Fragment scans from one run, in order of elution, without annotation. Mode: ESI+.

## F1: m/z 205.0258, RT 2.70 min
- large, over 25%: 189.9970, 174.9859, 171.9863, 163.0028, 144.9905, 108.0442, 98.9873, 84.9597
- small, up to 25%: 184.9707, 164.0298, 156.9746, 156.0123, 153.9751, 148.9704, 138.9641, 135.0082, 132.0566, 116.9971, 112.9475, 102.9717, 97.9368, 92.0493

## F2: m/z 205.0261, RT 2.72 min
- large, over 25%: 174.9864, 144.9932, 135.0080, 116.9968, 98.9873, 84.9596
- small, up to 25%: 202.9793, 197.0122, 189.9981, 184.9710, 181.0155, 171.9873, 163.0047, 156.9756, 153.0175, 148.9698, 138.9653, 122.9678, 120.9779, 108.0447, 102.9701, 92.0490

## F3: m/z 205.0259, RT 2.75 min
- large, over 25%: 174.9870, 116.9973, 98.9865, 84.9597
- small, up to 25%: 192.9969, 184.9709, 181.0154, 172.9712, 163.0049, 158.9889, 156.9749, 153.0192, 144.9934, 138.9631, 135.0091, 105.0337, 102.9706

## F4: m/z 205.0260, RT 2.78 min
- large, over 25%: 174.9858, 163.0046, 144.9929, 116.9978, 98.9868, 84.9599
- small, up to 25%: 184.9696, 181.0116, 158.9936, 156.9761, 153.0177, 138.9644, 135.0084, 120.9814, 120.9548, 102.9704, 81.9600

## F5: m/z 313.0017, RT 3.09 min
- large, over 25%: 149.0608
- small, up to 25%: 294.9223, 260.9301, 258.9496, 250.9400, 248.9439, 232.9290, 195.0413, 177.0296, 159.0187, 158.9287, 134.9626, 105.0340, 84.9612

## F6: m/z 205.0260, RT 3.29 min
- large, over 25%: 174.9860, 116.9977, 98.9865, 84.9597
- small, up to 25%: 202.9798, 184.9704, 181.0132, 163.0039, 156.9756, 153.0186, 144.9926, 138.9658, 135.0082, 122.9675, 120.9559, 102.9693

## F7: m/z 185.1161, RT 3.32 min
- large, over 25%: 174.9849, 156.9757, 98.9872, 84.9596
- small, up to 25%: 176.9860, 172.9713, 170.9645, 153.0201, 144.9900, 142.9848, 141.0252, 138.9625, 135.0088, 133.9804, 126.0925, 122.9684, 120.9810, 116.9968, 104.9575, 103.9948, 102.9703, 97.9693

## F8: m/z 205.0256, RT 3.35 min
- large, over 25%: 174.9853, 144.9922, 135.0067, 116.9970, 98.9868, 84.9594
- small, up to 25%: 202.9569, 184.9714, 181.0158, 163.0054, 158.9913, 156.9760, 153.0193, 138.9917, 138.9668, 120.9562, 102.9707, 101.9866

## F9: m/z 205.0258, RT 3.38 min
- large, over 25%: 174.9857, 163.0044, 98.9865, 84.9600
- small, up to 25%: 184.9698, 181.0151, 164.9810, 156.9741, 153.0186, 144.9928, 138.9916, 138.9644, 135.0080, 120.9536, 116.9992, 102.9711, 56.9666

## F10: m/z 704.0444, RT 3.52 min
- large, over 25%: 644.0117
- small, up to 25%: 702.4011, 701.3931, 645.0146

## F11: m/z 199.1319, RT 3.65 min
- large, over 25%: 194.9932, 176.9814, 174.9840, 158.9693, 156.9737
- small, up to 25%: 192.9854, 175.9798, 174.0042, 170.9631, 168.9641, 140.9612, 138.9642, 125.0027, 120.9553, 116.9777, 106.9925

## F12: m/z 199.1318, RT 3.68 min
- large, over 25%: 176.9822, 174.9833, 158.9700, 156.9749
- small, up to 25%: 194.9911, 192.9837, 176.0169, 175.9718, 174.0037, 168.9663, 140.9596, 138.9653, 125.0039, 120.9551, 106.9928, 84.9587, 78.9977

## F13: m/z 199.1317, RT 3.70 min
- large, over 25%: 194.9915, 176.9822, 174.9837, 158.9716, 156.9754
- small, up to 25%: 199.1329, 194.9126, 192.9884, 177.9830, 175.9815, 174.0038, 140.9593, 138.9664, 132.9712, 125.0028, 122.9510, 120.9537, 106.9915, 84.9593

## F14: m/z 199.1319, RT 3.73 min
- large, over 25%: 176.9805, 174.9814, 158.9709, 156.9746
- small, up to 25%: 199.1357, 197.0137, 194.9917, 175.9821, 157.9643, 155.9871, 152.9552, 150.9572, 140.9604, 138.9656, 125.0037, 120.9510, 116.9782, 106.9936, 84.9602

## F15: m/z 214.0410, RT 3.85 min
- large, over 25%: 212.0356, 194.0254, 172.0884, 170.0541, 161.0484, 108.0445, 92.0504
- small, up to 25%: 198.0192, 180.0087, 156.0138, 142.9857, 140.0186, 133.9794, 133.0641, 132.0686, 110.0598, 108.0703, 107.0617, 93.0578, 84.9612, 80.0515, 70.9810

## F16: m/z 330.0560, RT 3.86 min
- large, over 25%: 311.0812, 156.0784, 156.0128, 154.0619, 108.0449
- small, up to 25%: 323.0140, 250.0125, 248.0562, 245.1037, 234.0342, 230.0438, 218.0221, 215.0972, 202.0372, 198.0205, 177.0510, 149.0621, 140.0177, 105.0321, 98.9865, 93.0543, 92.0496

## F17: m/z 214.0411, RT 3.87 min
- large, over 25%: 212.0356, 198.0202, 170.0539, 156.0132, 108.0448, 92.0488
- small, up to 25%: 197.0127, 194.0243, 180.0097, 172.0879, 162.0014, 161.0491, 158.9297, 142.9855, 140.9982, 133.9802, 133.0652, 120.0810, 93.0566, 84.9599, 80.0496, 70.9798

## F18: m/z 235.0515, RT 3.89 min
- large, over 25%: 230.0459, 212.0362, 170.0534, 108.0443, 92.0494
- small, up to 25%: 233.0359, 231.0512, 216.9404, 216.0278, 215.0217, 214.0866, 202.0346, 198.9289, 198.0221, 194.0246, 193.0289, 173.0566, 172.0865, 161.0481, 156.0134, 93.0569, 70.9809

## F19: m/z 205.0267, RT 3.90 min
- large, over 25%: 174.9854, 98.9868, 84.9595
- small, up to 25%: 197.0136, 184.9696, 181.0126, 172.0874, 166.9558, 163.0029, 156.9760, 156.0118, 144.9924, 140.0167, 135.0090, 120.9817, 116.9986, 108.0468, 107.0617, 102.9709, 101.9827, 93.0552, 92.0487

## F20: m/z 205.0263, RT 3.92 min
- large, over 25%: 144.9937, 98.9872, 84.9601
- small, up to 25%: 184.9706, 181.0145, 174.9872, 163.0036, 156.9779, 153.0206, 138.9644, 135.0091, 120.9791, 116.9980, 102.9709, 81.9623

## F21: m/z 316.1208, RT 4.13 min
- large, over 25%: 284.0920, 149.0607, 105.0340
- small, up to 25%: 302.1063, 269.9236, 250.9415, 248.9362, 234.9632, 232.9301, 230.9300, 177.0296, 176.9408, 159.0209, 158.9296, 150.0631, 135.0110, 98.9865

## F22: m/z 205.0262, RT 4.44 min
- large, over 25%: 174.9867, 163.0040, 144.9940, 116.9975, 98.9866, 84.9596
- small, up to 25%: 184.9709, 181.0134, 176.9990, 156.9764, 153.0185, 138.9628, 135.0069, 122.9686, 120.9817, 102.9702

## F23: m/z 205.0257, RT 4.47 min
- large, over 25%: 116.9972, 98.9870, 84.9596
- small, up to 25%: 197.0123, 184.9719, 181.0127, 174.9853, 163.0049, 156.9741, 145.9949, 144.9911, 138.9657, 135.0076, 102.9706

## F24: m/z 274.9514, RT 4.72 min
- large, over 25%: 252.9617, 234.9534, 233.1338, 218.1107, 216.9428, 205.1035, 191.0872, 155.0854, 117.0700, 105.0705
- small, up to 25%: 250.9413, 235.9535, 217.1040, 204.0941, 203.0893, 198.9316, 194.9502, 179.0868, 158.9303, 129.0691, 91.0555, 84.9601

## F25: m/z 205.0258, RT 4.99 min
- large, over 25%: 98.9870, 84.9598
- small, up to 25%: 185.1172, 184.9703, 184.1116, 174.9863, 163.0044, 156.9762, 153.0205, 144.9924, 138.9653, 135.0077, 122.9699, 116.9966, 102.9705

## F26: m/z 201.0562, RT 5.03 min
- large, over 25%: 184.1138, 176.9813
- small, up to 25%: 196.1145, 194.9897, 185.1176, 174.9834, 158.9727, 156.9745, 150.9583, 140.9616, 135.0117, 132.9697, 125.0015, 116.9960, 106.9921, 98.9851, 84.9593

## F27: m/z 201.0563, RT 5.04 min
- large, over 25%: 184.1131, 176.9815
- small, up to 25%: 196.1110, 194.9917, 185.1178, 174.9849, 168.0803, 158.9724, 156.9750, 156.0793, 140.9593, 138.9665, 125.0046, 122.9484, 116.9976, 106.9923, 84.9604

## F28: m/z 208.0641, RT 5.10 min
- large, over 25%: 184.1134
- small, up to 25%: 196.1120, 185.1161, 184.9711, 174.9848, 156.9753, 156.0808, 153.0191, 88.9909, 84.9591, 70.9803

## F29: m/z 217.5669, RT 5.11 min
- large, over 25%: 212.1076, 184.1138
- small, up to 25%: 215.0234, 213.1098, 200.9471, 198.9961, 196.1083, 185.1168, 156.0820, 135.0094, 116.9970, 98.9882, 84.9615, 70.9817

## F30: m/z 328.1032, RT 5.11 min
- large, over 25%: 328.1030, 268.0983
- small, up to 25%: 319.0946, 316.0959, 298.0808, 286.9312, 269.1001, 212.1111, 184.1097

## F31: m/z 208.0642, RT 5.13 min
- large, over 25%: 184.1129
- small, up to 25%: 196.1143, 185.1174, 184.9721, 174.9856, 156.9760, 156.0830, 107.0021, 98.9856, 88.9921, 84.9599, 70.9807

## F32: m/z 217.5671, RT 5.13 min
- large, over 25%: 212.1088, 184.1135
- small, up to 25%: 215.0242, 213.1089, 212.0744, 198.9994, 197.0149, 196.1141, 185.1167, 183.1088, 168.0797, 167.0768, 156.0810, 107.0021, 98.9873, 88.9900, 70.9809

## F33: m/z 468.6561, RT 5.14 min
- large, over 25%: 328.1034, 319.0994
- small, up to 25%: 468.6562, 388.1078, 374.0934, 329.1065, 320.1023, 268.0981

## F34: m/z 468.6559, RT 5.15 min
- large, over 25%: 328.1035, 319.0997
- small, up to 25%: 388.1081, 374.0931, 329.1064, 269.1009, 268.0976

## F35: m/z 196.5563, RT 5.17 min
- large, over 25%: 184.1129, 174.9798
- small, up to 25%: 185.1112, 156.9691, 136.0476, 135.0437, 98.9856, 70.9785

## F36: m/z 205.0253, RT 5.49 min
- large, over 25%: 144.9915, 98.9870, 84.9599
- small, up to 25%: 184.1144, 181.0157, 174.9863, 163.0031, 156.9745, 153.0196, 135.0097, 116.9985, 102.9701

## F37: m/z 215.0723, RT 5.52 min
- large, over 25%: 212.1089, 184.1136
- small, up to 25%: 213.1117, 198.9960, 196.1156, 185.1168, 156.0800, 121.0173, 116.9966, 103.0084, 98.9869, 84.9601

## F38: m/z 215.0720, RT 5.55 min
- large, over 25%: 212.1078, 184.1133
- small, up to 25%: 213.1116, 196.1122, 190.0505, 185.1155, 162.0911, 156.0852, 135.0086, 128.0621, 121.0170, 116.9986, 103.0060, 98.9879, 84.9980, 84.9592

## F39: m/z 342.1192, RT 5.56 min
- large, over 25%: 268.0996
- small, up to 25%: 342.1190, 335.1080, 334.0977, 333.1201, 328.1034, 319.0987, 316.0872, 314.0864, 298.0768, 286.1074, 280.0678, 269.1000, 212.1081, 184.1132

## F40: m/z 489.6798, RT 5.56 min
- large, over 25%: 342.1194, 333.1152, 328.1037, 268.0984
- small, up to 25%: 489.6790, 388.1086, 343.1228, 334.1029, 329.1067, 319.0999, 316.0862, 314.0884, 305.0835, 269.1023

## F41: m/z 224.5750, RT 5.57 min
- large, over 25%: 212.1082, 184.1126, 116.9979, 98.9871
- small, up to 25%: 214.1246, 213.1127, 196.1114, 194.9958, 185.1165, 184.9694, 184.0760, 176.9805, 174.9874, 163.0019, 158.9741, 156.0845, 153.0197, 135.0095, 103.0084, 84.9941, 84.9601

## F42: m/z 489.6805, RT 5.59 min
- large, over 25%: 342.1194, 333.1153, 328.1037, 314.0871, 268.0989
- small, up to 25%: 489.6790, 388.1101, 378.0858, 360.0786, 343.1226, 334.0994, 329.1060, 320.1072, 319.1003, 316.0865, 305.0809, 298.0783, 269.0995

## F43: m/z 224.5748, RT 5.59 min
- large, over 25%: 212.1079, 184.1140, 176.9813, 116.9979, 98.9862
- small, up to 25%: 213.1130, 194.9878, 185.1160, 184.9703, 174.9855, 158.9708, 153.0210, 138.9653, 121.0249, 103.0057, 91.0555

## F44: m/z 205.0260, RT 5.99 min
- large, over 25%: 116.9974, 98.9870, 84.9599
- small, up to 25%: 181.0142, 163.0031, 153.0200, 144.9922, 135.0068, 116.9725, 102.9683, 81.9612

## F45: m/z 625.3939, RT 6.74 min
- large, over 25%: 623.0322, 622.0291
- small, up to 25%: 558.0187, 540.0064, 477.9915

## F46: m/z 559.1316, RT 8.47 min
- large, over 25%: 559.1309
- small, up to 25%: 400.8469, 330.8971, 308.9055, 240.9217, 226.9533

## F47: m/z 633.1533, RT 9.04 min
- large, over 25%: 633.1512, 226.9540
- small, up to 25%: 158.9677, 90.9776

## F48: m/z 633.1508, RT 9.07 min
- large, over 25%: 633.1509, 226.9527
- small, up to 25%: 520.7690, 422.8144, 362.9394, 337.1074, 158.9653, 90.9772

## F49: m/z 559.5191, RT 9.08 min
- large, over 25%: 559.5184
- small, up to 25%: 498.7962, 400.8434, 382.8284, 348.8989, 330.8873, 308.9067, 288.9257, 240.9207, 226.9522, 216.9288, 90.9784

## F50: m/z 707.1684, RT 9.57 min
- large, over 25%: 707.1688
- small, up to 25%: 645.0140, 644.0123, 548.7742, 430.8477, 226.9538, 158.9663

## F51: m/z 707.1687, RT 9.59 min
- large, over 25%: 707.1697, 644.0114
- small, up to 25%: 705.4708, 645.0214, 548.7579, 498.8409, 458.8416, 390.8531, 226.9555, 158.9681

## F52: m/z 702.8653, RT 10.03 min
- large, over 25%: 226.9530, 158.9650
- small, up to 25%: 644.0130, 430.9129, 390.8560, 362.9251, 337.1039, 294.9446, 227.9546, 90.9782

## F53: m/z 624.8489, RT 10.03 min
- large, over 25%: 622.0291
- small, up to 25%: 623.0311, 621.4224, 558.0133, 540.0047, 477.9871, 226.9531, 216.9252, 158.9655

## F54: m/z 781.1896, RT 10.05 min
- large, over 25%: 781.1907
- small, up to 25%: 534.8453, 466.8629, 430.8427, 398.8794, 226.9547, 216.9234, 158.9654

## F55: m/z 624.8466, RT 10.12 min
- large, over 25%: 622.0282
- small, up to 25%: 623.0306, 621.4175, 540.0051, 477.9898, 226.9526, 216.9245, 158.9652, 90.9774

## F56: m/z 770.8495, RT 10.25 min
- large, over 25%: 226.9532
- small, up to 25%: 498.9156, 430.9140, 363.9359, 362.9288, 294.9466, 265.9627, 227.9545, 216.9268, 158.9657, 90.9775

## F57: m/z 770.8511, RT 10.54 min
- large, over 25%: 226.9535
- small, up to 25%: 430.9138, 362.9258, 294.9410, 158.9655, 90.9752

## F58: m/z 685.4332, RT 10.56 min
- large, over 25%: 685.4352
- small, up to 25%: 683.4427, 352.8986, 226.9546, 218.9248, 216.9235, 158.9647, 135.0040, 90.9790

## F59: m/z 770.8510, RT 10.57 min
- large, over 25%: 226.9523
- small, up to 25%: 430.9133, 362.9284, 294.9405, 227.9538, 158.9639, 90.9763

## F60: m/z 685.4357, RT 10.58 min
- large, over 25%: 685.4377
- small, up to 25%: 683.4345, 410.8581, 352.9028, 342.8701, 265.9640, 226.9538, 218.9203, 216.9247, 158.9662, 90.9772

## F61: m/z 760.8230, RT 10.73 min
- large, over 25%: 352.9015, 226.9521, 216.9232
- small, up to 25%: 757.5246, 488.8704, 430.9136, 422.8849, 420.8840, 362.9279, 354.9007, 294.9377, 265.9661, 243.9400, 227.9593, 218.9201, 158.9637, 90.9776

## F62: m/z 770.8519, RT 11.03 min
- large, over 25%: 226.9522
- small, up to 25%: 430.9157, 362.9295, 294.9423, 265.9641, 227.9564, 158.9664, 90.9770

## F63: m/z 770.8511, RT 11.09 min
- large, over 25%: 226.9529
- small, up to 25%: 430.9159, 362.9285, 294.9425, 227.9575, 158.9656, 90.9768

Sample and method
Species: Homo sapiens
Acquired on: impact
Run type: standard
Method: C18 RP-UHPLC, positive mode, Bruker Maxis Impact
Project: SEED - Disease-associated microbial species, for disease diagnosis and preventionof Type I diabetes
